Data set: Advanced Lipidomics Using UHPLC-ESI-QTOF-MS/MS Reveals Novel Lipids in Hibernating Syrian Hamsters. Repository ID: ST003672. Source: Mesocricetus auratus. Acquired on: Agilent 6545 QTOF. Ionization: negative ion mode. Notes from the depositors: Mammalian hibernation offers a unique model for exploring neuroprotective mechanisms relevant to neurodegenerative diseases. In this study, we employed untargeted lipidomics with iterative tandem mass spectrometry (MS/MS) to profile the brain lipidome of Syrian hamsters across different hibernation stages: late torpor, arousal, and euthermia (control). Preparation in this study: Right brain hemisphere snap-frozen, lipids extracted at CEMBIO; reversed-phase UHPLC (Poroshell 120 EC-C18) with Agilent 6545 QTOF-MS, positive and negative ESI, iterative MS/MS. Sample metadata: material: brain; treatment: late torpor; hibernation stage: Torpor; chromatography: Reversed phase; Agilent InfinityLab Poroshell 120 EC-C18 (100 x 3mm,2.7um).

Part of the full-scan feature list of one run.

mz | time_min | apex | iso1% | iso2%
154.947 | 10.70 | 1.1e3 | - | -
540.267 | 10.72 | 8.6e2 | - | -
185.081 | 10.73 | 9.1e2 | - | -
518.297 | 10.75 | 9.2e2 | - | -
674.512 | 10.76 | 1.2e3 | - | -
102.965 | 10.78 | 1.6e3 | - | -
1046.546 | 10.80 | 8.7e2 | - | -
755.566 | 10.80 | 8.1e2 | - | -
816.591 | 10.81 | 7.2e3 | 32 | -
791.543 | 10.81 | 2.7e3 | - | -
628.319 | 10.81 | 1.6e3 | - | -
285.181 | 10.82 | 2.2e3 | - | -
920.504 | 10.82 | 9.9e2 | 75 | -
792.326 | 10.82 | 9.3e2 | - | -
818.564 | 10.83 | 4.5e3 | 58 | -
832.503 | 10.83 | 1.1e3 | 59 | -
872.523 | 10.83 | 9.4e2 | - | -
468.281 | 10.83 | 4.1e3 | - | -
1102.554 | 10.83 | 2.2e3 | 57 | -
882.541 | 10.83 | 2.2e3 | 49 | -
869.559 | 10.83 | 1.8e3 | 56 | -
732.304 | 10.83 | 1.3e3 | 32 | -
842.586 | 10.83 | 1.2e3 | 38 | -
793.544 | 10.83 | 1.1e3 | - | -
499.451 | 10.84 | 2.4e3 | - | -
974.620 | 10.84 | 9.0e2 | 53 | -
896.536 | 10.84 | 9.0e2 | - | -
860.531 | 10.84 | 8.1e2 | - | -
893.622 | 10.85 | 6.0e3 | 57 | 22
1020.552 | 10.85 | 3.8e3 | 55 | -
650.301 | 10.85 | 1.8e3 | 38 | -
568.299 | 10.85 | 1.5e3 | - | -
517.297 | 10.85 | 1.5e3 | - | -
964.544 | 10.85 | 1.1e3 | 55 | -
820.570 | 10.85 | 8.3e2 | - | -
814.307 | 10.86 | 1.0e3 | - | -
978.540 | 10.87 | 1.0e3 | - | -
918.633 | 10.88 | 2.3e3 | 54 | -
1184.556 | 10.88 | 1.1e3 | - | -
710.323 | 10.88 | 1.1e3 | 45 | -
500.454 | 10.88 | 8.0e2 | - | -
871.625 | 10.88 | 1.2e3 | - | -
804.556 | 10.90 | 1.2e3 | 56 | -
870.622 | 10.91 | 2.0e3 | - | -
119.923 | 10.92 | 2.0e3 | - | -
997.012 | 10.93 | 1.4e3 | - | -
102.931 | 10.95 | 8.9e2 | - | -
1193.279 | 10.97 | 4.7e3 | 62 | -
828.610 | 10.97 | 2.0e3 | 49 | -
242.057 | 10.97 | 8.1e2 | - | -
1163.260 | 10.98 | 1.9e3 | 106 | -
226.026 | 10.98 | 8.9e2 | - | -
509.456 | 10.98 | 8.0e2 | - | -
1190.279 | 10.98 | 5.7e3 | 108 | -
297.046 | 10.98 | 4.9e3 | 31 | -
1104.569 | 10.99 | 1.8e3 | - | -
1195.279 | 10.99 | 1.6e3 | 53 | 35
149.009 | 11.01 | 5.5e3 | - | -
1165.258 | 11.01 | 2.8e3 | 77 | -
730.538 | 11.01 | 1.3e3 | - | -
150.009 | 11.01 | 8.5e2 | - | -
299.044 | 11.01 | 8.4e2 | - | -
941.568 | 11.02 | 3.9e3 | 29 | -
800.559 | 11.02 | 2.1e3 | 63 | -
834.520 | 11.02 | 1.1e3 | - | -
966.559 | 11.03 | 1.0e3 | 54 | -
861.544 | 11.03 | 1.4e3 | 65 | -
1105.573 | 11.03 | 1.1e3 | - | -
1054.643 | 11.03 | 9.3e2 | 42 | -
866.540 | 11.03 | 8.3e2 | - | -
968.616 | 11.04 | 1.8e3 | - | -
940.564 | 11.05 | 6.6e3 | - | -
1022.567 | 11.05 | 2.9e3 | 66 | -
946.537 | 11.05 | 2.0e3 | - | -
884.557 | 11.05 | 1.9e3 | 51 | -
808.527 | 11.05 | 1.2e3 | - | -
972.641 | 11.06 | 2.3e3 | 65 | 28
887.617 | 11.06 | 1.8e3 | - | -
805.615 | 11.07 | 6.6e3 | - | -
864.534 | 11.07 | 4.9e3 | 50 | -
1050.620 | 11.07 | 9.0e2 | - | -
1028.540 | 11.08 | 1.4e3 | 50 | -
947.540 | 11.08 | 1.2e3 | - | -
844.579 | 11.08 | 1.9e3 | - | -
841.603 | 11.09 | 4.6e3 | - | -
817.561 | 11.10 | 9.7e2 | - | -
969.620 | 11.10 | 9.4e2 | 45 | -
842.607 | 11.12 | 2.5e3 | - | -
521.274 | 11.13 | 1.8e3 | 36 | -
845.581 | 11.13 | 1.1e3 | - | -
102.974 | 11.13 | 9.7e2 | - | -
895.576 | 11.13 | 8.5e2 | 69 | -
470.278 | 11.13 | 3.5e3 | 42 | -
582.369 | 11.13 | 1.2e3 | 54 | -
867.598 | 11.13 | 1.1e3 | 67 | -
468.281 | 11.14 | 5.5e3 | - | -
1098.625 | 11.14 | 1.0e3 | 53 | -
1472.147 | 11.14 | 8.5e2 | 110 | -
855.632 | 11.15 | 5.9e3 | - | -
854.578 | 11.15 | 1.4e3 | 65 | -
904.570 | 11.15 | 1.3e3 | - | -
187.097 | 11.15 | 1.2e3 | - | -
1083.792 | 11.15 | 8.6e2 | - | -
816.617 | 11.16 | 5.7e3 | 52 | 18
996.010 | 11.16 | 5.6e3 | - | -
852.618 | 11.16 | 5.1e3 | 44 | 18
994.641 | 11.16 | 4.2e3 | 56 | -
898.676 | 11.16 | 4.1e3 | 49 | 15
1016.622 | 11.16 | 2.7e3 | 65 | 22
116.928 | 11.16 | 2.6e3 | - | -
934.619 | 11.16 | 2.6e3 | 53 | -
956.560 | 11.16 | 1.9e3 | 52 | -
869.645 | 11.16 | 1.2e3 | - | -
482.298 | 11.16 | 1.2e3 | - | -
1097.808 | 11.16 | 9.8e2 | - | -
874.556 | 11.17 | 4.4e3 | 59 | -
768.554 | 11.17 | 4.3e3 | 50 | -
700.584 | 11.17 | 1.3e3 | 62 | -
1110.819 | 11.17 | 1.3e3 | 68 | -
213.185 | 11.17 | 8.3e2 | - | -
902.565 | 11.18 | 5.4e3 | 58 | -
870.645 | 11.18 | 4.6e3 | 47 | 15
850.545 | 11.18 | 2.5e3 | 43 | 86
1062.820 | 11.18 | 2.2e3 | 59 | 32
888.625 | 11.18 | 1.3e3 | 60 | -
1077.839 | 11.18 | 1.1e3 | 56 | -
703.567 | 11.18 | 1.1e3 | - | -
121.029 | 11.18 | 1.4e3 | - | -
815.617 | 11.18 | 1.4e3 | - | -
1082.789 | 11.18 | 1.2e3 | - | -
1054.884 | 11.18 | 8.7e2 | 76 | -
812.569 | 11.18 | 8.4e2 | - | -
1048.805 | 11.19 | 2.5e3 | 65 | 25
1096.804 | 11.19 | 1.7e3 | - | -
906.633 | 11.19 | 1.5e3 | - | -
1090.847 | 11.19 | 1.1e3 | - | -
396.392 | 11.19 | 8.8e2 | - | -
1076.835 | 11.20 | 1.8e3 | - | -
840.575 | 11.20 | 1.0e3 | - | -
306.218 | 11.20 | 9.3e2 | - | -
1103.855 | 11.20 | 8.9e2 | - | -
972.552 | 11.21 | 7.1e3 | 54 | -
1498.164 | 11.21 | 7.1e3 | 87 | 47
928.582 | 11.21 | 3.4e3 | 64 | -
708.307 | 11.21 | 1.3e3 | - | -
756.554 | 11.21 | 1.2e3 | 54 | -
872.504 | 11.21 | 9.6e2 | 59 | -
786.502 | 11.21 | 9.1e2 | - | -
790.310 | 11.21 | 9.0e2 | - | -
956.611 | 11.22 | 4.8e3 | 60 | 33
842.629 | 11.22 | 4.6e3 | 46 | 16
896.657 | 11.22 | 4.4e3 | 45 | -
881.648 | 11.22 | 3.7e3 | - | -
924.692 | 11.22 | 2.4e3 | 58 | -
1020.656 | 11.22 | 1.7e3 | 67 | -
730.289 | 11.22 | 1.2e3 | - | -
866.506 | 11.22 | 1.2e3 | 50 | -
1042.638 | 11.22 | 1.2e3 | 51 | -
1136.557 | 11.22 | 1.2e3 | - | -
822.626 | 11.22 | 1.1e3 | - | -
880.637 | 11.22 | 9.6e2 | - | -
544.300 | 11.22 | 9.1e2 | - | -
938.653 | 11.23 | 5.8e3 | 52 | 25
1054.555 | 11.23 | 3.4e3 | 58 | 19
648.286 | 11.23 | 2.3e3 | 36 | -
876.560 | 11.23 | 1.9e3 | 51 | 88
1074.820 | 11.23 | 1.8e3 | 74 | -
1088.836 | 11.23 | 1.5e3 | 76 | -
1122.820 | 11.23 | 1.3e3 | 73 | -
906.533 | 11.23 | 1.2e3 | 54 | -
826.470 | 11.23 | 1.0e3 | - | -
312.298 | 11.23 | 8.8e2 | - | -
495.441 | 11.23 | 8.6e2 | - | -
824.522 | 11.23 | 1.7e3 | 55 | -
1102.852 | 11.23 | 1.3e3 | - | -
960.633 | 11.23 | 1.1e3 | 71 | -
1108.805 | 11.23 | 1.1e3 | 77 | -
811.526 | 11.24 | 2.9e3 | 48 | -
566.283 | 11.24 | 2.3e3 | - | -
784.502 | 11.24 | 2.0e3 | 55 | -
626.304 | 11.24 | 1.7e3 | - | -
1522.164 | 11.24 | 1.7e3 | 109 | -
880.592 | 11.24 | 1.0e3 | 62 | -
1558.078 | 11.24 | 8.7e2 | 93 | -
1454.093 | 11.25 | 4.9e3 | 75 | 36
1548.180 | 11.25 | 3.1e3 | 105 | 56
703.553 | 11.25 | 1.3e3 | - | -
917.550 | 11.25 | 1.1e3 | - | -
965.998 | 11.25 | 8.2e2 | - | -
1476.075 | 11.26 | 2.9e3 | 101 | -
835.543 | 11.27 | 2.6e3 | - | -
664.566 | 11.28 | 5.9e3 | - | -
1478.091 | 11.28 | 5.5e3 | 90 | 37
1316.085 | 11.28 | 4.6e3 | 89 | 41
997.555 | 11.28 | 2.5e3 | - | -
884.774 | 11.28 | 2.4e3 | 56 | 28
862.694 | 11.28 | 1.8e3 | 50 | -
868.620 | 11.28 | 1.5e3 | 76 | -
1582.078 | 11.28 | 1.1e3 | 92 | 56
685.524 | 11.28 | 9.6e2 | - | -
